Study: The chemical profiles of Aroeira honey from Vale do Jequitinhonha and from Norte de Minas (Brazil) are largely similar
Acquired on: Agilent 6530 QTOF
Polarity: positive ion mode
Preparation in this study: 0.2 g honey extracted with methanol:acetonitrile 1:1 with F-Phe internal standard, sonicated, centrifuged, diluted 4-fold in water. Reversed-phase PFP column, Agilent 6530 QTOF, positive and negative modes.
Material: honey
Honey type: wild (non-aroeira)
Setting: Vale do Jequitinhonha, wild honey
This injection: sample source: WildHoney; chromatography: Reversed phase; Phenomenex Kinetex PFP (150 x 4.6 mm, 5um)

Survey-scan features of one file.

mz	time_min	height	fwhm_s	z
238.117	2.46	1.0e3	7	-
920.288	2.46	1.0e3	4	-
666.245	2.47	3.3e3	9	-
182.997	2.47	3.2e3	7	-
311.075	2.47	3.2e3	4	-
146.024	2.47	2.7e3	5	-
230.103	2.47	2.3e3	9	-
238.072	2.47	2.2e3	6	-
630.223	2.47	1.8e3	6	-
198.076	2.47	1.5e3	9	-
652.231	2.47	1.5e3	3	-
929.279	2.47	1.0e3	4	-
195.066	2.48	3.8e3	5	-
489.101	2.48	3.5e3	4	1
137.022	2.48	3.3e3	5	-
632.240	2.48	2.7e3	3	-
263.062	2.48	2.6e3	4	-
307.011	2.48	2.5e3	3	-
515.144	2.48	2.2e3	6	2
152.986	2.48	1.9e3	4	-
634.221	2.48	1.9e3	3	-
131.051	2.48	1.7e3	5	-
198.969	2.48	1.7e3	8	-
196.061	2.48	1.7e3	9	-
351.106	2.48	1.6e3	4	-
105.070	2.48	1.3e3	8	-
379.105	2.49	3.7e3	4	-
119.050	2.49	3.5e3	4	-
121.029	2.49	2.7e3	8	-
121.064	2.49	2.7e3	6	-
101.024	2.49	2.6e3	5	-
179.070	2.49	2.6e3	6	-
729.244	2.49	2.6e3	4	-
340.123	2.49	2.5e3	4	-
110.067	2.49	2.0e3	12	-
613.198	2.49	1.9e3	4	-
103.040	2.49	1.9e3	10	-
797.231	2.49	1.7e3	7	-
565.177	2.49	1.6e3	4	-
245.113	2.49	1.6e3	7	-
223.094	2.49	1.5e3	7	-
167.031	2.49	1.3e3	5	-
167.072	2.49	1.3e3	4	-
136.050	2.49	1.2e3	5	-
323.102	2.49	1.2e3	4	-
479.049	2.49	1.1e3	3	-
151.074	2.49	1.1e3	5	-
567.193	2.50	3.7e3	4	1
403.124	2.50	3.7e3	4	-
247.089	2.50	3.5e3	5	-
129.053	2.50	3.1e3	6	-
901.281	2.50	2.7e3	5	1
208.062	2.50	2.7e3	6	-
559.165	2.50	2.7e3	5	-
217.053	2.50	2.0e3	3	-
175.039	2.50	1.9e3	5	-
167.034	2.50	1.8e3	4	-
361.086	2.50	1.6e3	4	-
333.092	2.50	1.4e3	2	-
919.291	2.50	1.3e3	5	-
485.150	2.50	1.3e3	5	-
455.117	2.50	1.1e3	3	-
507.113	2.50	1.1e3	4	-
651.153	2.50	9.8e2	4	-
775.243	2.50	9.4e2	6	-
205.051	2.50	3.6e3	6	-
218.102	2.50	3.4e3	5	-
369.117	2.50	2.5e3	4	-
243.085	2.50	2.5e3	6	-
125.061	2.50	2.3e3	5	-
157.050	2.50	1.5e3	5	-
293.123	2.50	1.5e3	3	-
212.064	2.50	1.5e3	3	-
667.247	2.50	1.4e3	7	-
173.044	2.50	1.4e3	5	-
721.219	2.50	1.3e3	4	-
197.047	2.50	1.3e3	4	-
891.296	2.50	1.1e3	3	-
631.216	2.50	9.5e2	4	-
296.133	2.51	3.9e3	5	-
117.055	2.51	2.7e3	7	-
132.102	2.51	2.6e3	4	-
113.024	2.51	2.4e3	8	-
421.136	2.51	1.9e3	5	-
1063.335	2.51	1.7e3	5	-
179.035	2.51	1.1e3	4	-
322.150	2.52	3.1e3	14	-
263.574	2.52	1.4e3	3	-
426.160	2.53	2.6e3	8	-
250.126	2.53	1.9e3	7	-
703.208	2.53	1.5e3	4	-
653.190	2.54	2.2e3	10	-
1319.410	2.54	2.2e3	4	1
1011.296	2.54	1.6e3	3	-
1157.359	2.55	3.5e3	5	1
453.170	2.55	2.1e3	7	-
140.107	2.55	1.6e3	3	-
241.944	2.55	1.4e3	9	-
1481.464	2.55	1.4e3	3	-
1013.316	2.56	3.7e3	8	1
100.077	2.56	2.0e3	4	-
767.729	2.56	1.9e3	6	-
280.136	2.56	1.9e3	7	-
384.080	2.56	1.6e3	11	-
688.179	2.56	1.5e3	8	-
930.288	2.56	1.1e3	2	-
374.166	2.56	3.2e3	7	-
169.057	2.56	3.2e3	4	-
166.086	2.56	2.8e3	3	-
871.251	2.56	2.2e3	6	-
156.069	2.56	1.7e3	3	-
1091.330	2.56	1.5e3	6	1
216.121	2.56	1.4e3	4	-
1172.357	2.56	1.2e3	6	-
1163.852	2.56	1.1e3	4	-
432.156	2.56	1.0e3	4	-
1253.387	2.56	1.0e3	4	-
180.066	2.57	3.7e3	3	-
232.123	2.57	3.5e3	8	-
522.204	2.57	3.5e3	8	-
337.111	2.57	2.7e3	4	-
350.086	2.57	2.2e3	3	-
947.284	2.57	2.0e3	5	-
412.180	2.57	1.9e3	5	-
694.192	2.57	1.9e3	4	2
422.168	2.57	1.7e3	3	-
1173.367	2.57	1.5e3	4	-
164.070	2.57	1.4e3	8	-
850.270	2.57	1.3e3	9	-
677.197	2.57	1.3e3	3	-
920.278	2.57	1.2e3	5	-
1177.356	2.57	1.1e3	4	-
674.205	2.57	1.0e3	7	-
1018.296	2.57	9.9e2	6	-
709.199	2.58	3.8e3	10	1
767.226	2.58	3.2e3	6	-
703.196	2.58	3.2e3	11	1
420.163	2.58	2.9e3	4	-
1010.306	2.58	2.3e3	6	2
853.254	2.58	2.2e3	7	-
622.169	2.58	2.2e3	11	2
416.167	2.58	2.1e3	4	-
124.042	2.58	2.0e3	6	-
355.110	2.58	1.9e3	3	-
322.113	2.58	1.7e3	5	-
275.073	2.58	1.6e3	8	-
856.239	2.58	1.6e3	5	2
1027.301	2.58	1.6e3	4	2
106.065	2.58	1.4e3	2	-
146.022	2.58	1.3e3	6	-
444.627	2.58	1.3e3	5	-
839.252	2.58	1.2e3	5	-
1262.389	2.58	1.2e3	4	2
306.157	2.58	9.6e2	6	-
286.094	2.59	3.4e3	5	-
232.127	2.59	3.2e3	9	-
490.158	2.59	2.7e3	4	-
686.702	2.59	2.3e3	5	-
775.218	2.59	2.0e3	3	2
441.182	2.59	2.0e3	8	-
946.273	2.59	1.9e3	7	2
596.174	2.59	1.8e3	4	-
1181.361	2.59	1.6e3	5	2
1175.368	2.59	1.5e3	6	-
678.211	2.59	1.4e3	3	-
930.796	2.59	1.4e3	5	-
1091.835	2.59	1.4e3	5	2
143.020	2.59	1.0e3	4	-
947.782	2.59	9.8e2	4	-
1253.887	2.59	9.7e2	5	-
126.055	2.60	3.7e3	10	-
184.073	2.60	3.3e3	8	-
848.253	2.60	3.0e3	6	2
929.281	2.60	2.9e3	5	-
858.262	2.60	2.5e3	10	-
436.137	2.60	2.3e3	12	-
1100.336	2.60	2.0e3	6	2
867.243	2.60	1.7e3	11	-
291.042	2.60	1.6e3	3	-
929.781	2.60	1.5e3	6	-
1033.306	2.60	1.4e3	6	-
350.130	2.60	1.3e3	6	-
558.088	2.60	1.2e3	5	-
865.248	2.61	3.1e3	6	2
1019.309	2.61	2.7e3	6	2
451.612	2.61	2.3e3	11	2
696.211	2.61	2.1e3	9	-
1190.365	2.61	1.9e3	6	2
703.698	2.61	1.6e3	8	-
692.196	2.61	1.5e3	8	-
174.043	2.61	1.5e3	4	-
1117.329	2.61	1.4e3	5	2
533.646	2.61	1.1e3	3	-
1109.342	2.61	3.6e3	6	2
526.146	2.61	1.9e3	9	-
451.148	2.61	1.4e3	3	-
692.207	2.61	1.1e3	5	-
257.147	2.62	3.9e3	3	-
132.102	2.62	3.2e3	3	-
1280.400	2.62	2.0e3	3	2
525.655	2.62	1.7e3	7	-
769.246	2.63	3.0e3	4	-
270.099	2.63	2.5e3	7	-
602.227	2.63	2.0e3	6	-
1047.295	2.63	1.8e3	3	-
370.156	2.63	1.3e3	2	-
687.719	2.63	1.3e3	9	-
644.238	2.64	3.0e3	4	1
1031.322	2.64	2.4e3	4	-
326.091	2.64	1.1e3	3	-
375.177	2.65	3.4e3	3	-
901.215	2.65	2.3e3	8	-
445.121	2.66	1.2e3	5	-
331.061	2.67	3.0e3	14	-
394.170	2.67	2.5e3	5	-
124.041	2.67	2.2e3	4	-
155.023	2.67	2.2e3	5	-
511.127	2.67	2.0e3	8	-
218.103	2.67	1.9e3	3	-
351.068	2.67	1.7e3	12	-
301.051	2.67	1.7e3	16	-
355.111	2.67	1.7e3	4	-
255.073	2.67	1.4e3	12	-
175.019	2.67	1.4e3	4	-
453.104	2.67	1.0e3	5	-
291.040	2.67	3.8e3	11	-
508.164	2.67	3.3e3	24	-
511.174	2.67	3.2e3	5	-
273.109	2.67	2.7e3	3	-
369.030	2.67	2.4e3	13	-
289.054	2.67	2.1e3	10	-
577.108	2.67	1.9e3	5	-
351.065	2.67	1.9e3	5	-
649.129	2.67	1.7e3	5	-
350.078	2.67	1.5e3	5	-
469.064	2.67	1.3e3	4	-
246.133	2.67	1.3e3	5	-
531.081	2.67	1.2e3	11	-
309.014	2.67	1.0e3	5	-
108.045	2.67	9.9e2	3	-
382.138	2.68	3.6e3	6	-
305.135	2.68	3.6e3	3	-
497.148	2.68	3.6e3	4	-
158.118	2.68	3.3e3	4	-
540.230	2.68	3.2e3	5	-
304.103	2.68	2.9e3	4	-
287.124	2.68	2.5e3	3	-
245.053	2.68	2.3e3	4	-
455.127	2.68	2.2e3	4	-
395.104	2.68	2.2e3	4	-
450.162	2.68	2.1e3	6	-
379.032	2.68	2.0e3	12	-
351.125	2.68	2.0e3	4	-
283.040	2.68	1.6e3	16	-
124.997	2.68	1.6e3	5	-
276.143	2.68	1.4e3	3	-
481.112	2.68	1.3e3	5	-
439.056	2.68	1.1e3	6	-
538.212	2.68	9.6e2	4	-
367.169	2.69	3.5e3	3	-
522.212	2.69	3.3e3	6	1
169.061	2.69	3.0e3	4	-
346.108	2.69	2.6e3	4	-
389.116	2.69	2.5e3	5	-
323.143	2.69	2.4e3	4	-
288.145	2.69	2.3e3	3	-
420.154	2.69	2.3e3	5	-
198.113	2.69	2.2e3	6	-
217.125	2.69	2.1e3	11	-
558.239	2.69	1.9e3	5	-
331.113	2.69	1.7e3	7	-
432.151	2.69	1.7e3	7	-
326.133	2.69	1.6e3	3	-
170.080	2.69	1.5e3	3	-
694.189	2.69	1.5e3	4	-
257.053	2.69	1.4e3	7	-
313.050	2.69	1.4e3	8	-
183.022	2.69	1.3e3	8	-
398.157	2.69	1.1e3	4	-
387.091	2.69	1.1e3	7	-
153.056	2.69	1.0e3	5	-
182.081	2.69	1.0e3	4	-
189.014	2.69	9.6e2	6	-
264.076	2.70	3.6e3	12	2
938.286	2.70	3.4e3	3	2
247.040	2.70	3.2e3	24	-
325.117	2.70	3.0e3	5	-
112.076	2.70	2.9e3	14	-
597.186	2.70	2.8e3	4	2
613.164	2.70	2.8e3	4	-
345.103	2.70	2.7e3	5	2
434.122	2.70	2.4e3	12	-
858.760	2.70	2.2e3	3	-
171.021	2.70	1.9e3	4	-
117.054	2.70	1.8e3	17	-
200.127	2.70	1.8e3	8	-
803.150	2.70	1.8e3	3	-
444.628	2.70	1.4e3	5	-
520.203	2.70	1.3e3	3	-
534.156	2.70	1.1e3	6	-
558.088	2.70	1.1e3	3	-
348.162	2.70	9.9e2	5	-
261.031	2.71	3.3e3	8	-
293.171	2.71	3.1e3	5	-
434.118	2.71	3.0e3	7	-
664.205	2.71	2.8e3	3	-
365.060	2.71	2.6e3	4	-
156.102	2.71	2.3e3	4	-
549.093	2.71	2.0e3	11	-
657.072	2.71	1.9e3	8	-
152.071	2.71	1.6e3	3	-
244.115	2.71	1.5e3	3	-
243.018	2.71	1.4e3	7	-
202.108	2.71	1.2e3	3	-
289.001	2.72	3.2e3	12	-
641.100	2.72	3.0e3	5	-
579.100	2.72	2.7e3	15	-
275.160	2.72	1.4e3	10	-
263.124	2.72	1.4e3	6	-
625.122	2.72	9.9e2	7	-
184.095	2.72	3.4e3	4	-
277.050	2.72	2.9e3	19	-
273.074	2.72	2.9e3	10	-
103.063	2.72	2.7e3	4	-
526.209	2.72	2.6e3	3	-
199.030	2.72	2.5e3	8	-
229.029	2.72	2.0e3	16	-
741.159	2.72	1.5e3	10	-
387.040	2.72	1.5e3	13	-
441.094	2.72	1.4e3	8	-
200.091	2.72	1.4e3	8	-
284.994	2.72	9.5e2	5	-
116.047	2.73	3.8e3	7	-
307.012	2.73	3.3e3	10	-
222.099	2.73	2.5e3	7	-
279.069	2.73	2.3e3	6	-
167.023	2.73	2.2e3	8	-
295.010	2.73	2.0e3	11	-
723.185	2.73	1.9e3	9	-
101.007	2.73	1.8e3	11	-
243.014	2.73	1.5e3	6	-
435.017	2.73	1.5e3	5	-
821.162	2.73	1.5e3	8	-
279.042	2.73	1.5e3	4	-
273.028	2.73	1.5e3	10	-
265.024	2.73	1.4e3	4	-
463.068	2.73	1.3e3	10	-
453.095	2.73	1.3e3	3	-
386.094	2.73	1.1e3	3	-
450.132	2.73	9.5e2	4	-
469.064	2.73	9.4e2	4	-
219.018	2.74	3.4e3	13	-
187.018	2.74	3.3e3	25	-
205.028	2.74	2.2e3	9	-
597.108	2.74	1.9e3	16	-
132.098	2.74	1.8e3	6	-
159.021	2.74	1.8e3	6	-
272.965	2.74	1.8e3	22	-
740.162	2.74	1.6e3	13	-
282.072	2.74	1.3e3	7	-
649.120	2.74	1.0e3	3	-
218.981	2.74	9.7e2	4	-
198.969	2.75	3.6e3	20	-
234.991	2.75	3.0e3	6	-
759.162	2.75	2.6e3	7	-
124.992	2.75	2.6e3	8	-
321.050	2.75	2.5e3	15	-
332.968	2.75	2.0e3	5	-
275.066	2.75	1.5e3	6	-
293.142	2.75	1.5e3	3	-
207.028	2.75	1.3e3	13	-
100.932	2.75	1.0e3	7	-
593.100	2.75	9.9e2	4	-
363.600	2.75	9.6e2	4	-
433.020	2.76	2.7e3	16	-
146.023	2.76	2.4e3	14	-
495.020	2.76	2.0e3	10	-
292.996	2.76	1.6e3	5	-
761.160	2.76	1.5e3	6	-
231.017	2.76	1.0e3	4	-
168.958	2.76	9.6e2	7	-
152.986	2.77	3.7e3	9	-
161.028	2.77	2.0e3	15	-
159.025	2.77	1.9e3	12	-
325.019	2.77	1.6e3	3	-
271.045	2.77	1.5e3	7	-
176.968	2.77	1.4e3	5	-
188.971	2.77	1.1e3	4	-
156.021	2.77	1.1e3	6	-
212.924	2.77	1.0e3	2	-
265.054	2.77	9.5e2	7	-
182.997	2.78	3.3e3	19	-
191.541	2.78	2.2e3	10	-
577.139	2.78	2.1e3	2	-
175.019	2.78	1.2e3	3	-
129.013	2.78	9.6e2	3	-
261.058	2.78	1.8e3	3	-
176.032	2.78	1.3e3	6	-
152.023	2.78	1.3e3	9	-
252.956	2.78	1.2e3	7	-
